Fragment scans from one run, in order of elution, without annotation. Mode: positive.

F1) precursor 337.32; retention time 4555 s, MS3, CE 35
120.924[166], 135.023[135], 139.048[80], 162.987[140], 165.023[104], 173.315[53], 175.235[193], 176.959[40], 189.126[68], 209.487[50], 213.138[47], 239.223[73], 245.307[785], 261.351[57], 263.266[999], 265.214[39], 275.476[100], 319.380[463]

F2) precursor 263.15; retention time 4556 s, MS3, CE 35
95.101[29], 108.976[28], 119.088[35], 123.243[28], 132.962[35], 146.842[25], 149.022[47], 151.000[47], 161.078[46], 163.076[59], 165.285[39], 174.985[41], 189.275[51], 245.217[999], 253.865[79]

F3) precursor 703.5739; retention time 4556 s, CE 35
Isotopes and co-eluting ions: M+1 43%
367.135[35], 539.497[33], 540.579[104], 541.536[266], 542.305[22], 613.563[28], 626.567[66], 658.586[21], 685.480[999], 686.560[110]

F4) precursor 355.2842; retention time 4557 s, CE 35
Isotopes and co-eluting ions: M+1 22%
164.997[28], 175.171[21], 179.036[24], 189.115[26], 245.256[345], 247.099[36], 263.162[818], 281.009[111], 319.306[26], 337.239[999]

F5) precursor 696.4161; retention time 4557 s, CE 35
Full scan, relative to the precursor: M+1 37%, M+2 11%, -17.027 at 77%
251.167[274], 352.407[342], 412.974[248], 425.439[210], 455.508[195], 473.333[270], 502.591[216], 515.911[271], 606.319[188], 607.598[345], 618.442[189], 638.478[362], 650.610[381], 662.312[637], 665.629[217], 678.444[999], 679.432[298], 680.436[189]

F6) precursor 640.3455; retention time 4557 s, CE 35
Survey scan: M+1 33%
539.409[62], 556.375[104], 557.386[661], 586.283[29], 587.400[156], 604.605[176], 605.367[368], 622.348[239], 623.269[999]

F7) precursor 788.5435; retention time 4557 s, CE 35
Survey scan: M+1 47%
603.608[999]

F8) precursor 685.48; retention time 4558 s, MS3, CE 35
264.473[64], 267.262[68], 408.285[29], 502.721[438], 531.374[85], 594.052[63], 626.358[999], 627.029[54], 652.945[48]

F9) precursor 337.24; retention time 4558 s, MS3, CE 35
122.953[59], 128.905[95], 135.134[146], 136.950[118], 149.068[138], 157.006[61], 163.228[129], 164.972[133], 175.127[193], 181.095[68], 193.068[60], 241.131[95], 243.299[58], 245.263[999], 261.208[63], 263.217[737], 279.366[57], 319.181[325]

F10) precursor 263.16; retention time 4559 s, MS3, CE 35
94.949[55], 109.094[95], 118.910[29], 121.076[48], 122.896[59], 135.099[31], 137.020[86], 146.955[42], 151.202[26], 161.340[23], 163.059[26], 165.161[29], 167.139[48], 174.890[77], 189.031[81], 203.273[27], 217.120[52], 245.340[999]

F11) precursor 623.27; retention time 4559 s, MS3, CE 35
337.399[29], 338.358[41], 478.382[27], 538.495[154], 539.467[168], 544.325[22], 556.310[517], 557.369[999], 569.495[42], 586.252[166], 587.420[226], 604.317[437], 605.368[500]

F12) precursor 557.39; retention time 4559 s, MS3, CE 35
219.969[100], 221.080[32], 337.267[116], 338.365[141], 539.318[999]

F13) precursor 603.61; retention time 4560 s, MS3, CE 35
175.278[70], 176.959[275], 184.112[65], 191.199[112], 203.002[188], 233.183[146], 245.370[135], 247.163[576], 263.158[999], 265.244[440], 267.017[72], 282.991[144], 301.272[100], 319.095[744], 323.535[67], 403.612[169], 528.412[62], 529.770[463]

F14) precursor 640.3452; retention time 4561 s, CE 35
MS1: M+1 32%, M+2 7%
538.401[47], 539.438[91], 556.281[422], 557.318[740], 586.236[82], 587.329[173], 604.217[305], 605.208[467], 622.294[808], 623.258[999]

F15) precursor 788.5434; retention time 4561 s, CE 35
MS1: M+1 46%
603.599[999]

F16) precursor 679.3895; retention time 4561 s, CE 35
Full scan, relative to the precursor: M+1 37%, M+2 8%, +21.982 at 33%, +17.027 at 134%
222.938[163], 223.989[163], 320.898[109], 337.103[246], 355.920[205], 447.503[118], 493.098[67], 531.464[85], 546.536[196], 561.278[124], 568.486[222], 580.471[280], 589.952[100], 598.979[365], 604.475[110], 637.556[426], 653.238[359], 661.996[999]

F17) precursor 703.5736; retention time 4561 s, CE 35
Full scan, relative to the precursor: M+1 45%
286.047[25], 426.775[22], 441.247[29], 451.385[32], 487.558[21], 541.535[54], 543.382[35], 548.703[28], 606.472[26], 624.642[109], 627.293[78], 628.063[32], 643.629[27], 676.683[27], 686.542[999], 687.500[425]

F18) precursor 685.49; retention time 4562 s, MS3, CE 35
251.518[205], 502.648[999]

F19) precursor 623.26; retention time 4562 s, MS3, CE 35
286.547[22], 337.342[32], 479.401[25], 538.538[99], 539.510[184], 556.401[456], 557.302[999], 586.551[80], 587.435[133], 604.435[299], 605.244[482]

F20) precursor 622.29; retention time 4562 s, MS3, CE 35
220.124[27], 337.233[53], 478.109[24], 538.410[271], 556.289[999], 568.426[36], 586.318[223], 603.718[54], 604.328[429]

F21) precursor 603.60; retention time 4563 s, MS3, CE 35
173.162[72], 175.256[57], 177.054[63], 215.360[63], 216.770[76], 247.280[330], 263.107[352], 265.355[999], 267.157[101], 301.499[75], 319.193[748], 320.979[86], 321.937[138], 339.276[67], 341.367[89], 431.470[121], 529.678[575], 547.588[103]

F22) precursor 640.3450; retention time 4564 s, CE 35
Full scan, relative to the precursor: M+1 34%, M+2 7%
478.240[22], 538.477[89], 556.303[759], 586.330[140], 604.316[478], 622.241[999]

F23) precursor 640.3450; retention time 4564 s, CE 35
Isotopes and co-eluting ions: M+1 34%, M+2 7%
538.297[40], 539.505[83], 556.352[501], 557.325[744], 569.344[24], 586.243[72], 587.306[147], 604.266[304], 605.251[455], 622.271[802], 623.323[999]

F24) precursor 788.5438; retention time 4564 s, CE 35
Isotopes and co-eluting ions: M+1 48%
603.525[999], 771.026[28]

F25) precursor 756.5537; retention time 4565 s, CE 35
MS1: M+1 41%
475.093[222], 478.265[212], 496.815[360], 500.588[999], 564.993[475], 614.319[258], 627.480[697], 656.494[826], 688.955[682], 712.674[203], 718.538[257], 723.613[221], 738.328[966], 739.426[185]

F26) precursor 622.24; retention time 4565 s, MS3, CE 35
538.334[170], 556.392[999], 568.565[21], 586.244[256], 604.290[390]

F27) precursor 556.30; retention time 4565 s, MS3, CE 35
220.004[142], 337.256[306], 538.352[999]

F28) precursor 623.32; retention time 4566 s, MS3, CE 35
219.885[20], 539.367[136], 556.244[61], 557.305[999], 569.412[22], 587.213[204], 605.242[433]

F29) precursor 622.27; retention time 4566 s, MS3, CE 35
176.130[114], 556.318[999], 556.939[77], 586.342[266], 603.962[74]

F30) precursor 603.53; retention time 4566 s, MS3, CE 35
175.031[87], 203.438[129], 245.303[110], 247.132[117], 249.131[102], 251.266[54], 263.274[999], 265.396[883], 267.156[111], 277.346[80], 319.124[649], 319.801[56], 321.174[386], 417.503[55], 511.655[54], 524.863[67], 529.649[366], 547.731[171]

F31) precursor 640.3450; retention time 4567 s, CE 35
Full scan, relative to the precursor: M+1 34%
538.345[74], 556.367[727], 586.259[139], 604.313[491], 622.225[999]

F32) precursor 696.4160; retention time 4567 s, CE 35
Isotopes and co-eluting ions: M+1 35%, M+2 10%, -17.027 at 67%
204.923[105], 262.912[69], 355.193[758], 453.888[128], 473.262[579], 489.481[305], 509.341[263], 516.442[319], 517.397[98], 567.602[256], 581.697[256], 606.332[999], 652.499[94], 661.519[510], 663.239[377], 664.516[303], 677.200[139], 677.988[150]

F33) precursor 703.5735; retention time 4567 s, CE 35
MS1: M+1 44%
370.898[51], 448.393[37], 467.899[75], 535.818[34], 541.290[97], 546.748[44], 566.879[72], 605.600[40], 615.298[49], 627.485[162], 628.370[34], 646.570[42], 647.738[79], 669.208[96], 679.494[49], 686.562[999], 687.506[737], 688.346[63]

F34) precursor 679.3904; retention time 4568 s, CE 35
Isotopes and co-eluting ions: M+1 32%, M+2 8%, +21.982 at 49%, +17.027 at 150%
223.133[275], 355.351[115], 456.344[143], 502.741[46], 538.691[69], 559.453[57], 573.669[100], 589.352[112], 598.108[348], 619.271[180], 636.746[999], 637.484[474], 643.158[186], 660.120[82], 661.239[862]

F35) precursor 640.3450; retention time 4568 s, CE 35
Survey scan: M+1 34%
540.470[78], 556.365[81], 558.218[666], 588.287[121], 604.283[20], 606.308[431], 622.227[27], 624.309[999]

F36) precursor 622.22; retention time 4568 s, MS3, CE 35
337.405[37], 538.382[161], 556.286[999], 586.336[200], 604.255[410]

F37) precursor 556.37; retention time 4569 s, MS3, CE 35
220.060[127], 337.344[265], 538.375[999]

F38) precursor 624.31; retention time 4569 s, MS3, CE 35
219.859[34], 338.355[32], 452.376[26], 479.986[40], 538.130[29], 540.270[159], 556.773[141], 558.230[999], 588.318[330], 604.505[35], 606.182[326]

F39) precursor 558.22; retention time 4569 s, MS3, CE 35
220.085[79], 221.106[69], 222.119[32], 337.291[112], 338.330[68], 339.363[128], 538.565[22], 540.307[999]

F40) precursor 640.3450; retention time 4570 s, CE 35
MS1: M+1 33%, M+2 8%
538.462[87], 556.295[760], 586.393[134], 604.238[457], 622.228[999]

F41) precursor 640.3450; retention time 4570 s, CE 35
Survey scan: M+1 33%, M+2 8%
538.474[21], 540.416[82], 556.310[101], 557.334[308], 558.309[618], 570.409[21], 587.420[56], 588.393[173], 604.396[39], 605.281[222], 606.292[429], 623.149[624], 624.251[999]

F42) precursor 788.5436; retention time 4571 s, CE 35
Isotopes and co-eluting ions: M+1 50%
603.541[806], 604.615[999], 771.235[103], 772.148[46], 777.853[23]

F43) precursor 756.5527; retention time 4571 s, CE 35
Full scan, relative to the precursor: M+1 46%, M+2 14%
478.729[391], 494.266[79], 496.270[65], 500.434[477], 511.719[59], 516.751[338], 555.485[94], 584.731[168], 652.786[108], 667.441[125], 692.545[49], 731.301[88], 738.459[999]

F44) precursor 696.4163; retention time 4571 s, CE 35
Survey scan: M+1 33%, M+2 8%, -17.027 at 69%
263.314[96], 344.072[116], 355.070[717], 407.431[119], 421.349[137], 499.311[173], 561.405[98], 562.406[108], 572.816[139], 588.343[109], 606.188[999], 618.341[235], 653.506[187], 661.378[132], 664.514[753], 665.510[323], 677.841[462], 678.871[739]

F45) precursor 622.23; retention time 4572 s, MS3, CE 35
337.258[22], 478.218[24], 538.398[213], 555.806[92], 556.414[999], 586.272[227], 604.309[506]

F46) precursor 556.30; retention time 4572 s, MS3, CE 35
220.093[141], 337.275[299], 538.358[999]

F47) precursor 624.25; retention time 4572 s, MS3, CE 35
222.049[40], 539.310[44], 540.207[180], 556.536[71], 557.519[53], 558.328[999], 569.557[44], 570.449[22], 586.696[24], 588.168[448], 605.759[118], 606.388[313]

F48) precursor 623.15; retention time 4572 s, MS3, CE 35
538.554[451], 539.408[117], 556.335[999], 557.566[444], 603.310[247], 604.221[182]

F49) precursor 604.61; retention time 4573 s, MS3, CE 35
191.138[541], 248.171[406], 264.256[573], 265.375[999], 267.840[385], 324.311[418], 340.219[792], 408.606[441], 448.797[450], 458.674[418]

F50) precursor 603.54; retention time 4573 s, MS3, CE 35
199.369[126], 247.371[261], 248.818[256], 263.208[79], 265.198[136], 267.305[125], 301.095[185], 305.226[204], 319.287[999], 321.267[192], 339.488[264]

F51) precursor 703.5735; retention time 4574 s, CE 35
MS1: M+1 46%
301.051[105], 306.301[147], 502.450[47], 520.739[71], 540.912[170], 541.623[370], 626.479[515], 685.491[999]

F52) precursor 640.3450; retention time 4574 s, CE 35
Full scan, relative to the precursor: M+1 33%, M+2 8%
478.416[21], 539.475[22], 540.435[60], 556.308[75], 557.434[253], 558.336[707], 587.246[54], 588.354[165], 604.336[33], 605.268[132], 606.333[400], 622.410[62], 623.384[383], 624.244[999]

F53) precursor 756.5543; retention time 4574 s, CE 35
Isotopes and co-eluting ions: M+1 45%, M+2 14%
394.412[57], 400.127[99], 445.370[717], 478.739[314], 494.162[495], 500.024[92], 547.148[103], 565.195[999], 613.299[390], 615.794[166], 697.437[333], 718.126[150], 738.553[832], 742.286[714]

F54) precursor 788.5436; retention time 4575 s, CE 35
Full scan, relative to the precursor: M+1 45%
603.522[569], 604.530[999], 771.389[29], 772.280[58]

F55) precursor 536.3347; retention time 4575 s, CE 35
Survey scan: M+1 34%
183.967[111], 518.377[999]

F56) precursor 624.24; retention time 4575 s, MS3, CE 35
295.067[22], 480.062[23], 538.344[45], 539.351[32], 540.363[184], 556.440[115], 558.236[999], 570.437[44], 586.998[22], 588.359[186], 606.235[490]

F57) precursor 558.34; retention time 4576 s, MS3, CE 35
220.034[88], 221.502[59], 337.359[65], 338.401[89], 339.344[153], 540.377[999]

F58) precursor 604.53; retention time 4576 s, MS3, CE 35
175.441[809], 181.165[419], 209.042[433], 223.162[568], 247.150[999], 262.922[361], 265.103[738], 319.390[683], 320.240[255], 325.315[633], 339.377[235], 346.105[549], 462.520[352], 520.950[382]

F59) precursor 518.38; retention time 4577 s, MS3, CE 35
165.108[69], 165.897[73], 173.101[157], 181.300[60], 209.147[802], 224.200[309], 240.301[307], 243.078[679], 245.513[122], 255.329[85], 261.253[296], 282.321[37], 289.488[37], 317.446[51], 335.265[340], 459.386[999], 500.613[243]

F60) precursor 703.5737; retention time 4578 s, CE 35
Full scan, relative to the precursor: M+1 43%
520.379[42], 540.547[27], 541.316[216], 561.560[79], 591.710[84], 615.811[43], 626.299[50], 685.605[999]

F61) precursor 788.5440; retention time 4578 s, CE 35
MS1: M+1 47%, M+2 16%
603.477[728], 604.547[999], 691.582[40], 752.194[32], 771.347[71], 772.263[50]

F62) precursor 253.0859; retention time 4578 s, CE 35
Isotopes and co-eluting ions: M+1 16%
128.904[119], 151.044[999], 152.030[53], 155.062[47], 167.177[48], 177.185[47], 179.229[33], 183.190[44], 185.180[69], 196.987[103], 210.047[35], 212.082[29], 216.143[42], 217.079[134], 225.144[233], 235.072[435], 238.111[216], 238.918[26]

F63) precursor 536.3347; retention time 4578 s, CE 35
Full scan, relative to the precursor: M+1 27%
184.107[94], 517.913[28], 518.524[999]

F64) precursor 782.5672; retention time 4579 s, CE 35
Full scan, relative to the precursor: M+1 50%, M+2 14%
413.499[196], 488.494[84], 502.770[49], 520.314[114], 590.174[107], 634.365[67], 669.588[176], 689.959[431], 705.644[496], 714.472[123], 716.097[119], 746.595[210], 764.125[999]

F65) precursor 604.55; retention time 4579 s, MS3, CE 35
186.224[182], 198.964[317], 203.035[317], 231.304[81], 235.444[144], 246.802[793], 247.627[70], 263.068[999], 265.230[899], 267.083[206], 319.273[167], 320.578[255], 341.429[996], 529.756[613], 530.730[702], 549.081[118]

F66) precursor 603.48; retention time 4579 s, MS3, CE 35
171.186[160], 202.934[269], 213.010[999], 217.354[277], 245.411[113], 263.296[150], 265.419[351], 267.128[206], 503.903[247]

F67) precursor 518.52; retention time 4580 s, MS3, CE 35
180.751[187], 209.083[152], 224.082[73], 243.488[135], 459.564[369], 498.270[999]

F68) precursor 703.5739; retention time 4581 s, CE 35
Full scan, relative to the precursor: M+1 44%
480.448[24], 521.064[32], 539.978[72], 540.747[25], 551.564[27], 626.235[38], 685.565[999]

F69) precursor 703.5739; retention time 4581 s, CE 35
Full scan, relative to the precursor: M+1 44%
539.666[54], 541.481[21], 627.450[44], 685.525[999], 686.537[312]

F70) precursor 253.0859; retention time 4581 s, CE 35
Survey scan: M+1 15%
125.968[40], 129.038[195], 130.170[44], 151.044[999], 151.991[40], 179.174[107], 182.036[39], 183.021[45], 185.010[87], 197.173[100], 197.986[38], 207.166[90], 209.039[39], 217.171[56], 225.022[225], 235.220[687], 237.283[71], 238.062[199]

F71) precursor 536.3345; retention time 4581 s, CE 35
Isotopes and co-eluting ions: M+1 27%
184.070[117], 518.433[999]

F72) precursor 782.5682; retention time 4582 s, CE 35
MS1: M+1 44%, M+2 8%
262.165[87], 321.115[305], 325.986[123], 441.481[171], 492.215[474], 496.438[440], 546.320[152], 559.148[158], 597.345[634], 644.032[999], 652.570[229], 665.532[96], 673.686[512], 678.989[113], 693.318[520], 701.985[197], 763.341[282], 764.611[334]

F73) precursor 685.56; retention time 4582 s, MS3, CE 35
264.318[121], 428.959[126], 502.518[170], 615.651[22], 626.264[999]

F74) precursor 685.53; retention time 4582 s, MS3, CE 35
244.998[159], 369.817[95], 502.586[878], 516.991[104], 626.434[999]

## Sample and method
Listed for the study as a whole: food metagenome, blank sample
MS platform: LTQ-FT (Thermo Fisher Scientific)
Sample: organism: food metagenome; food: Bread
Dataset: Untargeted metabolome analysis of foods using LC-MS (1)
